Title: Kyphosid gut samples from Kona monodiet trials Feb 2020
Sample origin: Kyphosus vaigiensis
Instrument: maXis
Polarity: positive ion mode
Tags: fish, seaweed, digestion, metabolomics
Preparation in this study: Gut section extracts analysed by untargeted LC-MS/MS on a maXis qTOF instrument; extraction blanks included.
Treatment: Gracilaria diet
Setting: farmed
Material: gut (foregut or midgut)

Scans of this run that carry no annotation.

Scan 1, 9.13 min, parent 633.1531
633.1503=1.00;
145.0439=0.06;
184.8838=0.05;
264.2654=0.03;
284.8140=0.03;
223.0613=0.02;
355.0657=0.02;
365.1067=0.02;
127.0318=0.02;
357.0672=0.02

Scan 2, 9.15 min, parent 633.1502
633.1501=1.00;
284.8159=0.04;
145.0403=0.04

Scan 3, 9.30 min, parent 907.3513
907.3511=1.00;
284.8140=0.01;
342.7709=0.01;
515.1997=0.01

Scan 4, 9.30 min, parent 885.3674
885.3668=1.00;
119.0789=0.47;
767.2907=0.46;
807.3193=0.33;
649.2104=0.27;
689.2425=0.23;
768.2982=0.22;
808.3265=0.20;
690.2456=0.11;
455.1027=0.09;
575.2672=0.09;
650.2152=0.06;
284.8120=0.06;
729.2728=0.06;
495.1267=0.05;
91.0449=0.05;
571.1623=0.05;
809.3215=0.05;
769.2975=0.05;
120.0806=0.04;
611.2001=0.04;
377.0553=0.04;
691.2435=0.03;
730.2776=0.03;
515.2447=0.03;
313.1904=0.02;
384.7399=0.02;
576.2686=0.02;
651.2100=0.02;
573.1778=0.02;
337.0228=0.02;
572.1677=0.02;
609.2620=0.02;
496.1348=0.02

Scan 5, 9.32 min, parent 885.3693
885.3679=1.00;
119.0788=0.70;
767.2901=0.49;
768.2947=0.42;
807.3211=0.39;
575.2649=0.32;
649.2141=0.25;
808.3240=0.19;
689.2418=0.18;
515.2432=0.14;
690.2346=0.12;
384.7345=0.11;
284.8100=0.10;
576.2735=0.10;
120.0818=0.10;
769.2883=0.09;
190.9011=0.08;
611.3030=0.08;
650.2209=0.08;
184.8832=0.07;
455.1044=0.07;
91.0490=0.06;
571.1625=0.06;
377.0534=0.06;
487.2505=0.05

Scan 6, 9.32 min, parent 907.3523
907.3483=1.00;
284.8105=0.05;
347.0870=0.03;
839.4915=0.03

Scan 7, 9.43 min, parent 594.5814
326.3060=1.00;
308.2944=0.78;
290.2811=0.48;
594.5807=0.26;
327.3107=0.24;
312.3206=0.22;
592.5719=0.15;
284.8135=0.13;
296.2928=0.13;
278.2841=0.12;
309.2931=0.08;
291.2866=0.06;
310.3140=0.05;
190.8960=0.05

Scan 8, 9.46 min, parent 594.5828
308.2933=1.00;
326.3058=0.82;
290.2823=0.70;
327.3081=0.29;
594.5836=0.21;
291.2860=0.20;
312.3247=0.18;
309.2947=0.17;
278.2800=0.16;
592.5610=0.10;
310.3067=0.09;
296.2981=0.09;
95.0782=0.08;
284.8150=0.07;
313.3202=0.07;
574.5555=0.06;
357.1492=0.06

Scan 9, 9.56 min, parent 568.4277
145.0955=1.00;
119.0783=0.63;
157.0960=0.58;
133.0948=0.55;
159.1117=0.53;
171.1115=0.53;
173.1279=0.49;
147.1106=0.47;
209.1286=0.45;
185.1283=0.45;
197.1284=0.44;
338.2584=0.42;
175.1437=0.41;
121.0942=0.41;
211.1450=0.41;
183.1124=0.40;
131.0790=0.33;
105.0619=0.33;
143.0802=0.32;
187.1437=0.29;
169.0965=0.28;
568.4272=0.28;
199.1442=0.27;
135.1105=0.25;
430.3219=0.24;
195.1130=0.23;
146.1010=0.22;
107.0775=0.21;
158.1023=0.21;
223.1450=0.20;
198.1345=0.20;
476.3642=0.20;
191.1384=0.18;
144.0867=0.17;
172.1177=0.16;
201.1600=0.15

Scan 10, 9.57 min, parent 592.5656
290.2826=1.00;
308.2933=0.28;
291.2857=0.27;
326.3055=0.19;
427.3128=0.12;
278.2821=0.09;
309.2976=0.07;
574.5559=0.05;
312.3238=0.05;
327.3076=0.04;
589.2433=0.03;
425.3015=0.03

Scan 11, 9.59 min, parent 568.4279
145.0955=1.00;
119.0786=0.66;
157.0959=0.62;
159.1119=0.58;
133.0948=0.57;
171.1126=0.57;
209.1294=0.54;
197.1289=0.53;
173.1281=0.52;
185.1287=0.49;
147.1109=0.42;
175.1438=0.42;
211.1444=0.41;
183.1126=0.41;
338.2596=0.38;
143.0799=0.35;
121.0943=0.35;
131.0789=0.32;
169.0967=0.32;
105.0621=0.28;
187.1437=0.28;
568.4283=0.28;
199.1440=0.27;
135.1105=0.26;
107.0778=0.25;
223.1451=0.25;
195.1134=0.23;
237.1610=0.22;
158.1025=0.22;
191.1395=0.19;
186.1348=0.17;
476.3639=0.17;
146.1010=0.17;
144.0866=0.17;
430.3222=0.17;
225.1610=0.16

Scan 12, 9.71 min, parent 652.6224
282.2771=1.00;
300.2878=0.69;
634.6166=0.66;
264.2677=0.54;
638.6068=0.36;
635.6152=0.30;
318.2979=0.27;
265.2553=0.20;
652.6235=0.16;
283.2806=0.15;
616.6005=0.12;
639.6072=0.11;
636.6141=0.10;
252.2682=0.09;
620.5969=0.08;
301.2957=0.07;
284.8121=0.05;
394.3650=0.05

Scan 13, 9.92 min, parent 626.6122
623.0328=1.00;
624.0338=0.77;
264.2672=0.18;
282.2784=0.16;
541.0073=0.16;
608.5983=0.14;
625.0383=0.14;
300.2876=0.12;
190.8978=0.10;
609.5972=0.10;
542.0110=0.08;
265.2571=0.06;
540.0089=0.06;
559.0192=0.06;
590.5873=0.05;
476.9923=0.05;
622.0250=0.04;
626.6125=0.04;
326.3411=0.04;
478.9948=0.04;
394.9692=0.03;
283.2811=0.03;
479.9904=0.03

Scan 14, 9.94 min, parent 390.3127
205.1556=1.00;
177.1234=0.84;
361.2731=0.72;
135.0743=0.60;
179.1381=0.42;
333.2419=0.34;
206.1581=0.25;
149.0918=0.21;
362.2756=0.16;
123.0731=0.15;
390.3110=0.09;
334.2447=0.08;
150.0949=0.07;
178.1277=0.07;
136.0793=0.06;
322.2495=0.06;
121.0948=0.06;
134.0911=0.05;
109.0555=0.05;
107.0779=0.04;
137.0875=0.04;
95.0763=0.04;
163.1075=0.04;
360.2974=0.04;
145.0940=0.04;
147.1143=0.04;
105.0631=0.03;
225.0379=0.03;
135.1097=0.03;
133.0948=0.03;
149.0202=0.03

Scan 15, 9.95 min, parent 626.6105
623.0318=1.00;
624.0348=0.84;
541.0092=0.18;
282.2779=0.17;
608.5982=0.13;
625.0337=0.12;
542.0140=0.11;
264.2666=0.11;
190.8965=0.10;
300.2874=0.09;
609.5989=0.06;
326.3412=0.05;
622.0298=0.05;
626.6118=0.04;
456.9929=0.04;
559.0154=0.04;
318.3002=0.04;
394.9762=0.04;
479.9875=0.04;
477.9918=0.04;
479.0001=0.04;
540.0042=0.04;
393.9738=0.03;
283.2811=0.03;
415.9731=0.03;
476.9987=0.03;
265.2509=0.03

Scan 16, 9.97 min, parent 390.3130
177.1234=1.00;
135.0746=0.98;
205.1559=0.93;
361.2736=0.79;
149.0910=0.40;
179.1391=0.35;
333.2431=0.27;
206.1585=0.19;
123.0728=0.18;
362.2790=0.12;
178.1267=0.11;
334.2462=0.09;
105.0621=0.09;
109.0575=0.09;
121.0940=0.08;
329.2503=0.07;
95.0765=0.07;
93.0618=0.07;
107.0772=0.06;
136.0782=0.06;
163.1065=0.06;
133.0935=0.06;
145.0933=0.06;
161.1275=0.05;
390.3109=0.04;
124.0751=0.04;
137.0896=0.04;
301.2160=0.04;
180.1430=0.04;
150.0950=0.04;
177.1605=0.04;
109.0962=0.03;
111.0713=0.03;
134.0896=0.03;
149.0155=0.03;
322.2509=0.03

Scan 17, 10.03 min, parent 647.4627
647.4572=1.00;
634.6140=0.21;
300.2891=0.17;
282.2780=0.17;
347.1780=0.16;
264.2704=0.15;
441.2951=0.09;
147.1111=0.08;
403.2384=0.07;
291.1102=0.05;
318.3046=0.05;
348.1801=0.04;
442.2921=0.04;
385.2352=0.03;
265.2522=0.03

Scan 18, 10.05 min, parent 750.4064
709.3801=1.00;
711.3799=0.57;
710.3840=0.55;
712.3848=0.19;
713.3863=0.03

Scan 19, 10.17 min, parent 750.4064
709.3798=1.00;
711.3796=0.56;
710.3824=0.53;
712.3840=0.19;
713.3878=0.04

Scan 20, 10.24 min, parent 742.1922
299.0600=1.00;
359.0303=0.51;
149.0392=0.37;
281.0482=0.34;
355.0694=0.31;
415.0367=0.30;
167.0504=0.29;
225.0423=0.27;
300.0594=0.27;
239.0940=0.24;
341.0158=0.24;
429.0872=0.17;
301.0616=0.17;
147.0603=0.17;
360.0258=0.16;
344.9763=0.14;
285.0070=0.12;
361.0253=0.11;
416.0270=0.10;
417.0367=0.09;
240.0937=0.08;
223.0626=0.08;
282.0488=0.07;
356.0721=0.07;
503.0996=0.07;
283.0423=0.06;
150.0396=0.06;
226.0417=0.06;
326.9647=0.06;
342.0182=0.05;
241.0895=0.05;
290.2795=0.05;
343.0171=0.04;
345.9773=0.04;
168.0543=0.04;
418.9904=0.04

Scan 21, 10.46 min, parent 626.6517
623.0305=1.00;
624.0326=0.79;
190.8970=0.22;
542.0150=0.11;
541.0081=0.11;
625.0359=0.09;
264.2670=0.08;
540.0029=0.07;
622.0302=0.06;
394.9751=0.05;
191.8966=0.05;
476.9973=0.05;
559.0164=0.04;
478.9892=0.04;
331.9548=0.03;
479.9957=0.03;
288.9949=0.03;
393.9661=0.03

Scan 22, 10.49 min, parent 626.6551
623.0294=1.00;
624.0330=0.73;
190.8981=0.24;
541.0098=0.14;
625.0352=0.12;
559.0218=0.07;
622.0248=0.05;
542.0126=0.05;
560.0187=0.05;
264.2650=0.04;
394.9738=0.04;
413.9792=0.04;
480.0001=0.04;
478.9886=0.04;
288.9953=0.04;
352.9511=0.03;
274.9310=0.03;
331.9518=0.03;
477.0116=0.03

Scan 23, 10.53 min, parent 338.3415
97.0932=1.00;
95.0767=0.75;
83.0763=0.73;
338.3386=0.69;
81.0602=0.68;
135.1102=0.67;
121.0943=0.63;
107.0780=0.60;
114.0843=0.59;
97.0564=0.56;
93.0614=0.56;
111.1090=0.55;
100.0674=0.53;
149.1269=0.52;
109.0940=0.44;
321.3173=0.44;
303.3017=0.42;
177.1590=0.36;
125.0889=0.35;
111.0721=0.32;
163.1437=0.29;
86.0511=0.25;
123.1093=0.25;
139.1059=0.24;
128.0998=0.23;
296.3294=0.23;
137.1268=0.19;
170.1491=0.19;
153.1220=0.18;
114.1207=0.18;
184.1666=0.17;
142.1166=0.15;
156.1341=0.13;
122.0958=0.13;
181.1554=0.12;
96.0799=0.12

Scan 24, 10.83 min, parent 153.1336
153.1339=1.00;
125.1009=0.16;
96.0742=0.06;
98.0749=0.05;
112.0895=0.05;
111.0834=0.04;
137.0953=0.04;
97.0736=0.03

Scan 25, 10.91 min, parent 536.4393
145.0957=1.00;
157.0957=0.84;
133.0954=0.83;
171.1127=0.77;
119.0785=0.76;
197.1295=0.72;
159.1120=0.66;
444.3756=0.65;
147.1109=0.61;
161.1274=0.54;
121.0940=0.53;
211.1446=0.50;
183.1129=0.48;
267.2092=0.48;
177.1597=0.47;
173.1271=0.45;
209.1299=0.41;
105.0619=0.40;
185.1295=0.38;
107.0769=0.37;
123.1115=0.36;
135.1114=0.35;
187.1438=0.33;
175.1432=0.33;
195.1115=0.32;
203.1749=0.32;
241.1927=0.31;
239.1770=0.31;
95.0772=0.30;
143.0824=0.29;
198.1346=0.28;
131.0781=0.27;
169.0960=0.26;
223.1461=0.26;
137.1277=0.25;
158.1027=0.24

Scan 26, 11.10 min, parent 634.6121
264.2667=1.00;
265.2706=0.23;
282.2766=0.20;
226.9491=0.12;
252.2668=0.11;
158.9594=0.09;
616.6096=0.08;
617.6020=0.03;
586.5894=0.03

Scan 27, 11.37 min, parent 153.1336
153.1340=1.00;
125.1012=0.11;
96.0727=0.08;
111.0846=0.06;
98.0763=0.05;
124.0942=0.02

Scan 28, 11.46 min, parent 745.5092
83.0509=1.00;
200.9489=0.22;
226.9508=0.18;
158.9572=0.14;
336.9267=0.14;
685.4370=0.11;
84.0553=0.10;
674.6017=0.09;
216.9237=0.05;
686.4413=0.05;
90.9688=0.05

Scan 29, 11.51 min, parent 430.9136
158.9594=1.00;
90.9675=0.75;
226.9480=0.42;
227.9529=0.04;
361.1120=0.04;
184.8851=0.03;
429.2847=0.03

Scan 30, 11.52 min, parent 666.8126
226.9484=1.00;
158.9581=0.39;
90.9670=0.15;
551.3323=0.07;
362.9255=0.06;
495.2673=0.06;
294.9371=0.05;
552.3334=0.04;
496.2747=0.04
